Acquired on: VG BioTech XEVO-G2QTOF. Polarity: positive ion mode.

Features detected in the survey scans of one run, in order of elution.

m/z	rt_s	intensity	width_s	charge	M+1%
195.067	230	5.0e2	2	-	-
177.055	230	1.7e3	11	-	-
852.307	230	5.6e2	0	1	28
207.103	231	6.2e2	2	-	-
434.156	231	6.2e2	2	-	-
625.374	231	6.2e2	1	-	-
606.275	231	7.3e2	2	1	40
158.962	231	1.2e3	5	-	-
371.152	231	6.7e2	1	-	-
295.110	231	6.9e2	1	-	-
153.127	232	1.7e3	3	-	-
107.086	232	7.7e2	3	-	-
371.146	232	9.4e2	1	-	-
625.381	232	1.8e3	3	-	-
501.279	232	1.3e3	2	-	-
607.275	232	5.4e2	1	-	-
371.151	232	7.6e2	1	-	-
626.386	232	5.8e2	2	-	-
625.295	232	7.4e2	1	-	-
189.090	232	5.0e2	3	-	-
648.226	233	5.2e2	0	-	-
207.102	233	6.4e2	2	-	-
583.215	233	5.8e2	1	-	-
607.283	233	5.2e2	2	-	-
309.080	233	1.3e3	3	1	15
422.200	233	1.5e3	2	-	-
327.090	233	1.3e3	4	-	-
463.324	233	9.6e2	3	-	-
606.275	233	1.6e3	2	-	-
501.271	233	6.1e2	1	-	-
1018.464	233	1.0e3	2	1	63
498.261	233	5.1e2	1	-	-
467.230	233	1.1e3	2	-	-
450.114	233	5.5e2	1	-	-
467.223	234	9.4e2	1	-	-
583.223	234	8.8e2	3	-	-
448.103	234	1.3e3	5	-	-
145.049	234	1.4e3	3	-	-
1018.490	234	7.8e2	1	-	-
414.167	234	5.2e2	1	-	-
806.409	234	5.2e2	1	-	-
97.028	234	8.9e2	3	-	-
133.050	234	7.4e2	2	-	-
277.092	234	5.9e2	3	-	-
227.128	234	5.6e2	1	-	-
174.076	234	5.0e2	2	-	-
435.150	234	8.9e2	3	-	-
309.087	234	6.3e2	1	-	-
197.117	234	5.6e2	1	-	-
438.235	234	5.3e2	3	-	-
417.173	235	5.7e2	4	-	-
223.060	235	5.7e2	3	-	-
115.038	235	5.4e2	2	-	-
265.093	235	9.9e2	2	1	23
241.071	235	9.0e2	2	-	-
301.037	235	7.6e2	1	-	-
626.299	235	6.7e2	1	-	-
806.397	235	5.3e2	2	-	-
182.081	235	6.4e2	3	-	-
527.238	235	5.4e2	1	-	-
619.246	235	5.2e2	1	1	57
413.222	235	1.4e3	3	1	30
422.197	235	8.1e2	3	-	-
163.060	235	1.2e3	3	-	-
215.127	235	9.1e2	4	-	-
296.107	235	5.2e2	1	-	-
1020.483	235	9.9e2	2	-	-
427.148	235	6.8e2	2	-	-
85.028	235	6.2e2	3	-	-
301.034	235	8.6e2	3	-	-
259.082	235	1.6e3	3	-	-
127.039	235	1.1e3	2	-	-
435.143	235	5.8e2	1	-	-
422.204	236	7.0e2	1	-	-
626.299	236	8.8e2	2	-	-
774.262	236	6.9e2	1	-	-
609.299	236	5.5e2	1	-	-
700.262	236	5.0e2	1	-	-
700.270	236	6.4e2	2	-	-
774.249	237	6.4e2	2	1	74
201.163	237	1.1e3	5	-	-
259.083	237	6.3e2	1	-	-
406.205	237	5.2e2	2	-	-
500.262	237	9.1e2	1	-	-
500.274	237	1.4e3	2	1	40
315.142	237	1.3e3	4	-	-
185.081	237	5.5e2	3	-	-
476.191	238	1.1e3	3	-	-
608.292	238	1.1e3	1	-	-
606.274	238	5.3e2	1	-	-
139.075	238	5.6e2	2	-	-
599.220	238	5.8e2	1	-	-
339.104	238	5.4e2	2	-	-
219.174	239	1.2e3	3	-	-
465.116	239	6.4e2	1	-	-
135.080	239	7.1e2	5	-	-
606.269	239	6.4e2	2	1	32
498.257	239	5.8e2	2	1	32
608.284	239	5.8e2	1	-	-
503.189	239	5.5e2	2	-	-
625.380	239	8.0e2	3	-	-
252.087	240	1.2e3	3	-	-
235.171	240	5.0e2	1	1	18
169.086	240	6.8e2	2	-	-
169.084	241	5.6e2	2	-	-
688.266	241	5.1e2	3	-	-
459.302	241	7.5e2	1	-	-
459.314	242	8.8e2	1	-	-
158.961	242	1.3e3	9	-	-
423.288	242	6.9e2	1	-	-
441.300	242	5.2e2	2	-	-
375.184	243	9.7e2	3	-	-
182.190	243	8.4e2	3	-	-
611.161	243	5.1e2	1	-	-
111.020	243	6.8e2	5	-	-
219.175	244	1.1e3	5	1	20
752.332	244	7.0e2	2	-	-
201.164	244	1.2e3	3	-	-
468.233	244	6.9e2	2	-	-
203.181	244	5.3e2	2	-	-
175.148	244	5.2e2	2	-	-
933.509	244	1.6e3	1	-	-
574.377	244	8.6e2	0	-	-
127.039	244	6.8e2	2	-	-
465.102	245	8.2e2	2	-	-
396.334	245	1.2e3	3	1	21
253.194	245	9.7e2	1	-	-
575.403	245	8.8e2	1	-	-
145.048	245	5.6e2	4	-	-
772.457	245	5.2e2	2	-	-
347.258	245	1.6e3	3	-	-
556.371	245	1.4e3	3	-	-
271.207	245	1.2e3	3	-	-
825.372	245	6.1e2	2	1	36
288.205	245	5.1e2	2	-	-
303.050	245	1.8e3	3	-	-
934.509	245	9.8e2	3	-	-
971.462	245	7.8e2	3	-	-
376.306	245	6.2e2	2	-	-
325.113	245	1.3e3	3	-	-
394.316	245	9.8e2	1	-	-
771.452	245	7.9e2	3	-	-
934.528	245	6.3e2	1	-	-
123.117	245	1.0e3	3	-	-
950.531	245	9.0e2	3	-	-
537.355	245	7.8e2	2	1	34
735.433	245	6.9e2	2	-	-
754.343	245	8.5e2	1	-	-
314.140	245	8.4e2	2	-	-
375.182	245	8.0e2	1	-	-
915.517	245	7.5e2	1	-	-
491.303	245	5.8e2	1	-	-
486.233	245	5.3e2	2	2	46
301.182	245	5.1e2	2	-	-
557.384	246	9.3e2	2	1	31
251.179	246	6.9e2	2	-	-
283.241	246	5.4e2	2	-	-
287.201	246	1.7e3	3	-	-
463.327	246	1.2e3	3	-	-
293.227	246	8.2e2	3	-	-
330.245	246	6.3e2	1	-	-
933.533	246	6.2e2	1	-	-
253.196	246	8.7e2	1	-	-
753.334	246	7.0e2	2	-	-
754.448	246	1.5e3	3	-	-
330.251	246	9.8e2	3	-	-
375.187	246	9.7e2	1	-	-
396.326	246	9.2e2	1	-	-
394.324	246	8.0e2	1	-	-
934.490	246	5.3e2	2	-	-
465.108	246	6.8e2	2	-	-
557.373	246	6.7e2	1	-	-
312.242	246	1.0e3	2	-	-
394.319	246	6.7e2	1	-	-
915.476	246	6.8e2	1	-	-
824.364	246	5.7e2	3	1	60
753.328	247	8.7e2	1	-	-
754.342	247	5.8e2	1	-	-
375.181	247	6.0e2	1	-	-
592.297	248	6.1e2	2	-	-
753.430	248	7.6e2	0	-	-
237.185	248	6.2e2	3	-	-
395.335	248	1.3e3	1	-	-
606.267	248	8.0e2	1	-	-
203.180	249	7.9e2	2	-	-
135.080	249	5.1e2	5	-	-
201.164	249	1.4e3	4	1	16
177.054	249	9.1e2	3	-	-
625.288	249	7.0e2	1	-	-
609.288	249	6.8e2	1	-	-
555.373	249	5.2e2	1	-	-
590.276	249	9.4e2	2	-	-
175.148	249	7.0e2	3	-	-
193.158	249	5.7e2	3	-	-
314.138	250	9.0e2	4	-	-
237.185	250	6.1e2	2	-	-
459.296	251	1.4e3	2	-	-
434.116	251	6.7e2	3	-	-
588.261	251	5.3e2	3	-	-
1189.321	252	5.2e2	1	-	-
638.374	252	1.1e3	1	1	35
219.175	252	6.3e2	0	-	-
506.201	252	1.2e3	4	1	23
633.119	252	5.7e2	1	-	-
606.264	252	5.6e2	1	1	28
666.416	252	8.8e2	1	1	43
565.211	252	7.0e2	4	-	-
622.367	252	5.4e2	1	-	-
606.285	252	6.5e2	1	-	-
624.279	252	5.5e2	1	-	-
451.117	253	1.2e3	2	-	-
415.233	253	8.5e2	1	-	-
463.326	253	6.6e2	2	1	35
265.163	253	5.4e2	1	-	-
85.028	253	7.0e2	2	-	-
638.375	253	5.6e2	1	-	-
219.174	254	1.1e3	6	-	-
609.284	254	9.4e2	2	-	-
609.294	254	1.3e3	6	-	-
218.077	254	6.3e2	1	-	-
659.309	254	5.3e2	1	-	-
451.125	254	1.2e3	2	1	13
415.238	254	1.2e3	2	-	-
127.039	254	9.9e2	2	-	-
201.165	254	6.1e2	3	-	-
846.323	254	5.2e2	1	-	-
241.071	254	7.6e2	3	-	-
115.038	254	5.3e2	2	-	-
846.310	254	5.0e2	1	-	-
145.050	254	1.5e3	3	-	-
397.209	254	1.0e3	2	1	25
317.065	254	9.5e2	2	-	-
235.170	254	5.6e2	2	-	-
265.166	254	1.2e3	2	1	12
265.092	254	7.1e2	2	-	-
529.247	254	6.0e2	2	-	-
625.179	254	1.1e3	2	1	32
416.182	254	5.5e2	2	-	-
259.082	255	1.8e3	2	-	-
831.371	255	7.0e2	1	-	-
133.049	255	6.4e2	2	-	-
590.274	255	7.7e2	1	-	-
810.429	255	5.4e2	2	-	-
163.060	255	1.2e3	3	-	-
97.029	255	1.0e3	1	-	-
436.166	255	9.9e2	2	-	-
437.160	255	5.3e2	3	-	-
603.362	255	5.4e2	1	-	-
405.276	255	5.6e2	3	-	-
814.289	255	5.3e2	1	-	-
1006.514	255	9.9e2	1	-	-
521.370	255	5.9e2	3	-	-
590.283	255	1.0e3	3	1	29
622.268	255	8.5e2	3	-	-
583.218	255	6.4e2	1	-	-
442.298	255	5.5e2	1	-	-
593.292	256	9.0e2	1	-	-
423.289	256	7.9e2	2	-	-
654.254	256	8.0e2	2	-	-
655.265	256	5.9e2	1	-	-
603.347	256	5.4e2	1	1	55
167.071	256	1.5e3	5	-	-
599.220	256	5.9e2	1	-	-
621.372	256	5.7e2	1	-	-
327.231	256	6.3e2	1	-	-
594.298	256	5.3e2	2	-	-
441.298	256	1.1e3	2	-	-
463.329	256	7.4e2	2	-	-
502.168	256	6.6e2	3	-	-
197.117	256	5.1e2	1	-	-
603.354	256	9.7e2	1	-	-
584.221	256	8.2e2	1	-	-
414.230	256	8.0e2	1	-	-
510.213	257	8.0e2	2	1	37
609.310	257	6.4e2	1	-	-
459.307	257	6.3e2	2	1	41
254.154	257	1.2e3	3	-	-
139.075	257	1.7e3	3	-	-
593.299	257	1.2e3	3	-	-
314.139	257	7.7e2	2	1	25
502.174	257	6.1e2	3	-	-
371.207	258	9.2e2	2	-	-
236.144	258	8.1e2	4	-	-
459.297	258	7.7e2	2	-	-
607.280	258	5.1e2	3	-	-
287.127	258	5.0e2	2	-	-
610.305	258	1.8e3	3	-	-
562.192	258	1.4e3	1	-	-
528.222	258	1.3e3	2	-	-
611.318	258	6.4e2	1	-	-
201.162	258	7.1e2	3	-	-
253.180	259	1.3e3	2	-	-
601.338	259	9.9e2	2	-	-
562.196	259	1.2e3	2	-	-
235.170	259	8.8e2	3	-	-
485.255	259	5.2e2	1	-	-
606.274	259	1.6e3	2	-	-
457.291	259	9.7e2	3	-	-
467.238	259	7.2e2	2	-	-
421.277	259	6.1e2	2	-	-
619.350	259	1.6e3	3	-	-
439.283	259	7.3e2	3	-	-
466.186	259	7.3e2	1	-	-
527.212	259	5.6e2	1	-	-
621.351	259	1.1e3	3	1	33
624.296	260	7.0e2	1	-	-
466.190	260	6.8e2	1	-	-
624.286	260	1.5e3	2	-	-
254.155	260	7.9e2	2	1	28
526.210	260	1.4e3	6	1	24
466.194	260	5.9e2	1	1	30
298.108	260	6.9e2	2	-	-
311.238	261	8.2e2	2	-	-
404.190	261	1.6e3	2	1	22
606.274	261	7.2e2	1	-	-
610.312	261	6.7e2	2	-	-
625.296	261	5.5e2	1	-	-
177.055	261	1.6e3	4	-	-
839.446	261	5.6e2	2	-	-
470.268	261	8.1e2	2	1	28
583.218	261	6.4e2	1	1	28
590.279	261	5.3e2	3	-	-
451.247	261	7.5e2	2	-	-
151.076	261	7.5e2	3	-	-
201.165	261	6.2e2	3	-	-
564.200	261	5.3e2	1	-	-
487.271	261	1.3e3	4	1	32
459.299	261	1.2e3	3	1	19
586.238	261	1.0e3	1	-	-
303.126	261	8.2e2	1	-	-
441.298	261	8.2e2	2	-	-
393.318	261	5.3e2	2	1	35
141.091	262	5.5e2	5	-	-
287.054	262	9.0e2	1	-	-
187.097	262	8.4e2	2	-	-
549.219	262	7.0e2	1	-	-
677.390	262	6.3e2	2	-	-
233.155	262	5.4e2	1	-	-
567.230	262	1.1e3	3	-	-
133.102	262	8.0e2	4	-	-
344.151	262	5.8e2	3	-	-
586.244	262	1.3e3	3	-	-
593.211	262	1.0e3	1	-	-
195.064	262	7.1e2	1	-	-
187.100	262	6.0e2	1	-	-
377.325	262	5.1e2	1	-	-
621.364	262	6.7e2	1	-	-
201.161	262	5.5e2	1	-	-
254.157	262	5.3e2	1	-	-
603.354	262	5.2e2	1	-	-
191.144	262	1.5e3	3	-	-
345.135	262	1.1e3	3	-	-
441.293	262	7.5e2	2	-	-
564.192	262	5.6e2	1	-	-
586.251	262	8.5e2	1	-	-
449.112	262	6.0e2	1	-	-
330.132	263	1.0e3	1	1	22
213.077	263	9.2e2	2	-	-
195.067	263	5.2e2	3	-	-
219.175	263	9.7e2	6	-	-
315.141	263	5.8e2	2	-	-
345.140	263	1.1e3	2	-	-
201.164	263	7.4e2	3	-	-
170.091	263	5.2e2	1	-	-
592.305	263	6.8e2	1	-	-
469.265	264	9.4e2	2	-	-
590.281	264	5.2e2	1	-	-
487.264	264	9.8e2	1	-	-
437.263	264	4.9e2	1	-	-
526.206	264	6.0e2	1	-	-
201.166	264	9.1e2	1	-	-
467.234	265	5.0e2	0	-	-
253.182	266	6.8e2	3	-	-
368.161	266	5.5e2	2	-	-
219.172	266	6.7e2	1	-	-
235.170	266	6.5e2	2	-	-
607.277	266	6.5e2	4	-	-
604.258	267	1.1e3	2	-	-
459.299	267	5.6e2	1	-	-
608.301	267	9.6e2	1	-	-
441.292	267	5.2e2	1	-	-
441.299	267	6.9e2	2	-	-
110.020	267	5.6e2	5	-	-
610.302	268	5.4e2	2	-	-
549.217	268	7.1e2	1	-	-
604.248	268	6.8e2	2	-	-
608.285	268	1.4e3	2	1	33
593.288	268	7.1e2	1	-	-
583.220	268	5.9e2	2	-	-
593.306	268	9.5e2	1	-	-
621.360	269	5.9e2	4	-	-
441.293	269	7.7e2	1	-	-
175.148	269	1.0e3	4	-	-
624.279	269	8.6e2	3	-	-
711.269	269	1.1e3	2	1	38
201.164	269	9.6e2	6	-	-
567.225	269	5.8e2	1	-	-
608.284	269	1.0e3	1	-	-
191.144	269	9.3e2	6	1	18
549.216	269	5.5e2	2	-	-
